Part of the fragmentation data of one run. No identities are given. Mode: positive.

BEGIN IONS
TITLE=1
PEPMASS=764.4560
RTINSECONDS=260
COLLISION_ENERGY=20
764.458 106
319.136 48
317.150 73
316.144 299
315.139 999
313.159 147
301.124 80
205.148 58
191.131 69
177.116 72
159.143 40
147.107 88
133.090 126
103.079 132
101.099 50
101.063 45
89.063 233
87.084 83
87.047 56
END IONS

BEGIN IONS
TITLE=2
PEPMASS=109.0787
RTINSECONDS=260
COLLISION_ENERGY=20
109.080 999
END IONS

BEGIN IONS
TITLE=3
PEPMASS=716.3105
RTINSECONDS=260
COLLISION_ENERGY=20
191.131 336
177.118 272
147.105 380
133.089 995
131.111 237
117.094 208
103.078 659
101.099 216
89.063 999
87.084 212
87.048 263
END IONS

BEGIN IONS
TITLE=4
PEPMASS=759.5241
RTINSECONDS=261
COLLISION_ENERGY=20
475.174 246
315.139 659
313.160 385
299.143 172
205.149 153
191.133 244
184.077 159
177.117 317
147.105 400
133.090 457
115.115 181
103.078 523
101.099 200
101.064 148
89.063 999
87.048 172
73.067 147
END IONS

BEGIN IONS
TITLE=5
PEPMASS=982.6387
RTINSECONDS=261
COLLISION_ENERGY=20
982.652 194
967.633 178
966.623 385
965.625 643
534.334 332
533.332 999
517.309 166
516.303 531
498.300 170
END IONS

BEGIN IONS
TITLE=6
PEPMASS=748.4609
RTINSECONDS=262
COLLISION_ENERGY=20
748.467 23
461.201 37
302.126 160
301.124 999
300.148 120
299.144 490
147.105 31
133.090 66
103.079 55
89.063 85
END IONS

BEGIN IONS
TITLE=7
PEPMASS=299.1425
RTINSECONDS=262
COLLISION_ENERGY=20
299.145 999
255.117 267
103.043 314
END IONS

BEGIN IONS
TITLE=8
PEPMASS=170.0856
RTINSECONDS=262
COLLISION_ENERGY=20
128.074 999
END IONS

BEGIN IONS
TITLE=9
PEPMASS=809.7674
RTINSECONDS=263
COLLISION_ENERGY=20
362.205 292
191.133 400
177.118 505
147.105 376
133.089 877
103.079 677
89.063 999
87.084 285
87.047 308
END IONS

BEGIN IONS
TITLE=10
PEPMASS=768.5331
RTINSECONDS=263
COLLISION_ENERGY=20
319.134 464
316.142 487
315.139 315
301.123 247
191.133 210
177.114 238
161.122 170
147.106 323
145.127 162
133.089 530
129.094 235
117.094 232
103.079 404
101.099 157
101.063 150
89.062 999
END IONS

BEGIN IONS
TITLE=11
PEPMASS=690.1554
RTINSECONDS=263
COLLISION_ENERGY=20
243.139 851
191.131 268
147.106 455
133.090 442
117.094 224
103.079 579
89.063 999
87.046 232
END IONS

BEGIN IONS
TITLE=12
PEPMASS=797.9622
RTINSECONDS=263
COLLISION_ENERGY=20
191.131 310
177.118 254
161.121 190
147.106 405
145.126 202
133.090 550
103.079 343
101.099 240
89.063 999
END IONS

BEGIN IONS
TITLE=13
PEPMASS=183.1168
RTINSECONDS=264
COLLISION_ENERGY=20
124.080 999
100.078 553
96.048 683
END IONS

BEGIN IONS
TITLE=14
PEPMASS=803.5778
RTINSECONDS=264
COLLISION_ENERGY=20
450.328 269
191.131 279
177.117 302
147.105 355
133.091 649
103.078 550
101.064 303
89.063 999
87.084 272
87.046 373
END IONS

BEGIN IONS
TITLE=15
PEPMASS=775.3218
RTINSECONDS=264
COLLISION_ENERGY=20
775.325 999
773.310 958
772.298 54
757.316 80
755.306 56
476.180 60
475.179 194
463.180 39
314.162 207
313.160 956
235.158 45
205.149 39
191.131 51
159.142 44
147.106 87
133.089 145
117.094 52
103.078 128
101.099 49
89.063 232
END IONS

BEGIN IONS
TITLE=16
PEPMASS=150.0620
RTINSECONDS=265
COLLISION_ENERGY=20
136.044 70
108.050 29
92.053 39
90.041 40
87.066 36
86.063 999
END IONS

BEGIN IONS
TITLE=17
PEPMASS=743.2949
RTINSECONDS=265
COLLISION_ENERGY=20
743.301 999
741.283 235
461.200 446
299.145 240
295.113 182
205.148 140
191.133 214
177.118 189
147.105 217
145.127 145
133.090 453
103.078 424
101.100 146
101.063 125
89.063 779
87.082 124
87.048 140
END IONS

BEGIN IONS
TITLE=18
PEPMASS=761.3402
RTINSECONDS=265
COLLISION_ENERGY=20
761.348 277
759.340 263
759.315 266
758.584 96
476.180 105
475.179 315
316.142 125
315.138 999
314.164 224
313.161 961
191.133 203
184.078 145
177.116 140
147.106 244
145.127 95
133.090 406
115.115 94
103.079 207
101.064 143
89.063 505
73.031 116
END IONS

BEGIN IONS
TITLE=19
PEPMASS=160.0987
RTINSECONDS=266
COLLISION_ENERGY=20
160.102 667
98.100 999
END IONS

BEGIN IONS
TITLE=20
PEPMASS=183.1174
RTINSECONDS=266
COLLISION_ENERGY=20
124.079 717
100.079 999
96.047 524
END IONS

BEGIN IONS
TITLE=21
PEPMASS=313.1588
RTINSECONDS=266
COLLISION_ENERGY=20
313.161 999
255.119 401
END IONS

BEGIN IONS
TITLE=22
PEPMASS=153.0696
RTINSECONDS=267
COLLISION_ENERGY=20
153.071 120
137.046 93
136.043 999
128.075 516
110.082 50
109.080 704
108.048 262
100.079 276
95.016 57
92.052 470
87.066 101
86.063 148
82.068 169
80.052 90
70.068 58
68.052 32
67.032 66
END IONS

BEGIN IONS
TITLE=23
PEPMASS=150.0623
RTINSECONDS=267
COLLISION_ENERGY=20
136.043 252
108.048 69
95.016 23
92.053 132
90.040 51
87.066 42
86.063 999
80.052 22
END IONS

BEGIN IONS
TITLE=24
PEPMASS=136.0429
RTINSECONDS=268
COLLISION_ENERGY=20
108.048 523
92.052 999
END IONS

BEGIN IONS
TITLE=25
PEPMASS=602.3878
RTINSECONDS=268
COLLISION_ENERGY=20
341.309 27
299.143 36
154.073 72
153.070 999
136.042 32
END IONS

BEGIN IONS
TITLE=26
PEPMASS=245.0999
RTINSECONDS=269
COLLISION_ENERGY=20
181.102 999
130.053 342
END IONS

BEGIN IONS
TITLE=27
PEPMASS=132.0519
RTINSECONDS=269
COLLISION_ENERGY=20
86.100 999
END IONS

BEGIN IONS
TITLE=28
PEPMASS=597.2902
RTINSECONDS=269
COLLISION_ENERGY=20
597.292 281
517.334 194
500.312 90
483.299 80
482.303 193
466.292 85
465.294 278
464.290 999
313.162 203
299.145 160
287.144 159
153.070 150
150.062 169
END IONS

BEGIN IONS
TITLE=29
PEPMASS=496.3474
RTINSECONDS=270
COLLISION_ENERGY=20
496.345 999
184.077 869
104.111 323
END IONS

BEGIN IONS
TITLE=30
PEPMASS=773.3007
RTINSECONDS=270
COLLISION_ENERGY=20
771.292 140
757.313 110
755.304 78
475.175 166
314.163 153
313.160 999
191.133 80
159.143 76
147.105 157
133.090 168
117.095 69
103.079 133
101.099 62
89.063 247
87.084 66
END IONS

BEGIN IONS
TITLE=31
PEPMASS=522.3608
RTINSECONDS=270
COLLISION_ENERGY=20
522.364 725
520.346 448
184.078 999
104.110 580
END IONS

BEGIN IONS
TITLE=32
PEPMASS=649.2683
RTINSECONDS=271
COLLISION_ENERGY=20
649.259 999
647.241 224
547.223 379
331.134 261
317.118 300
300.149 256
299.145 677
147.106 307
133.089 336
89.062 420
END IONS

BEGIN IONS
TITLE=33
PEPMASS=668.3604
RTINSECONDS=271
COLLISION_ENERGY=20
668.367 99
666.260 135
459.355 102
165.095 116
154.074 101
153.070 999
147.106 90
133.090 150
103.079 100
89.063 219
END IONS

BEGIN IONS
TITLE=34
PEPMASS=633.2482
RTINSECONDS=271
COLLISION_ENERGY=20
631.249 999
427.156 442
345.150 734
301.126 470
299.145 589
184.068 412
END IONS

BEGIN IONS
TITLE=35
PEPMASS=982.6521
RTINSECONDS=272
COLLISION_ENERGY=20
966.628 421
965.619 599
534.337 419
533.332 999
517.314 173
516.307 667
498.298 314
450.327 162
END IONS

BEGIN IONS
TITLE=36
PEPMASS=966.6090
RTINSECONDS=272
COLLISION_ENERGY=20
966.623 545
520.345 81
518.304 105
517.309 292
516.306 999
500.295 76
499.297 202
498.295 750
481.284 88
480.284 379
463.275 63
462.272 185
450.326 100
432.317 62
END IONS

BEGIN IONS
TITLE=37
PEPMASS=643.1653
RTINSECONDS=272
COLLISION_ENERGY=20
643.167 999
89.063 238
END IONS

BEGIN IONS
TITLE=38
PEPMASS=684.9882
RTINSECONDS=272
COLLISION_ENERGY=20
232.159 206
147.105 258
133.090 698
103.080 230
101.099 234
89.063 999
END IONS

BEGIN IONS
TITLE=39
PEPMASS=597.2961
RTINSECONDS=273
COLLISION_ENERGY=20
597.296 230
518.339 62
517.340 115
500.314 77
499.328 91
483.300 47
482.301 201
466.291 82
465.292 280
464.290 999
313.162 107
299.144 56
287.145 120
153.070 81
150.062 45
END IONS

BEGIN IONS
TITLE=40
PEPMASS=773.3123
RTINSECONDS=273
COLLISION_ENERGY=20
773.312 999
771.301 80
755.305 44
475.180 79
314.164 88
313.161 476
191.133 44
177.117 55
147.106 83
133.090 90
115.116 54
103.079 101
89.063 147
87.047 45
END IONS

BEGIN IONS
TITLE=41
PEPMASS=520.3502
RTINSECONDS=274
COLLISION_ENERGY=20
520.348 865
465.293 187
184.077 999
104.110 580
END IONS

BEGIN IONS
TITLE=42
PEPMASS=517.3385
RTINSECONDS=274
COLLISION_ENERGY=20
498.297 205
482.303 286
480.286 217
465.293 266
464.288 999
463.278 228
462.275 480
184.077 628
104.110 340
END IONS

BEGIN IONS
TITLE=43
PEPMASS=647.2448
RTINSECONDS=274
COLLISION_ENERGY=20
647.251 388
645.171 684
644.166 260
547.226 574
530.208 342
331.136 432
325.121 318
317.118 457
301.124 257
299.145 999
231.117 279
133.089 290
89.063 480
END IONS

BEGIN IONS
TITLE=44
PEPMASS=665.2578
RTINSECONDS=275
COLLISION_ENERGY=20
665.257 564
647.238 201
443.150 173
315.138 307
153.070 999
133.090 244
103.079 228
89.063 221
END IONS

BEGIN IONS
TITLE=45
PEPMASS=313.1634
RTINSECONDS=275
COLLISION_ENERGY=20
313.159 999
255.118 476
103.042 354
91.057 334
END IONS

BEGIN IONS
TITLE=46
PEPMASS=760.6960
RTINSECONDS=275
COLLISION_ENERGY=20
758.577 247
475.179 999
315.141 843
313.160 609
299.144 499
184.077 397
147.106 360
133.090 373
103.079 623
89.062 889
87.048 257
END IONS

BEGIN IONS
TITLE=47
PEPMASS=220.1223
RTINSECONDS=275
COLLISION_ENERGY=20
185.085 691
167.075 880
149.065 609
139.078 712
121.069 999
107.053 521
93.073 438
85.032 620
END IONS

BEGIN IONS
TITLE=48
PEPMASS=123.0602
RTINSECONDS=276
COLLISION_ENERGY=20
123.060 999
80.053 464
END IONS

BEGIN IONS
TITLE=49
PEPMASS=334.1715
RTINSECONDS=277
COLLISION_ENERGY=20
334.175 413
315.141 426
230.125 999
214.149 259
147.051 597
146.068 802
69.035 433
END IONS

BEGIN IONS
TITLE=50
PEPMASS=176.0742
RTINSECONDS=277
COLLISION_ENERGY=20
130.068 999
END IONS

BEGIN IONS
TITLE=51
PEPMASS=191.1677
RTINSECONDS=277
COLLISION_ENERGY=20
130.068 999
END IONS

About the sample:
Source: Homo sapiens
Acquired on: Bruker Impact II QqTOF
Method: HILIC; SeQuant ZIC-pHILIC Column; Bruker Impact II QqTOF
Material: serum
Clinical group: decompensated NAFLD-related cirrhosis
This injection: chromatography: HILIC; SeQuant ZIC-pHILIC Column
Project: Cirrhosis-related metabolomics study
Accession: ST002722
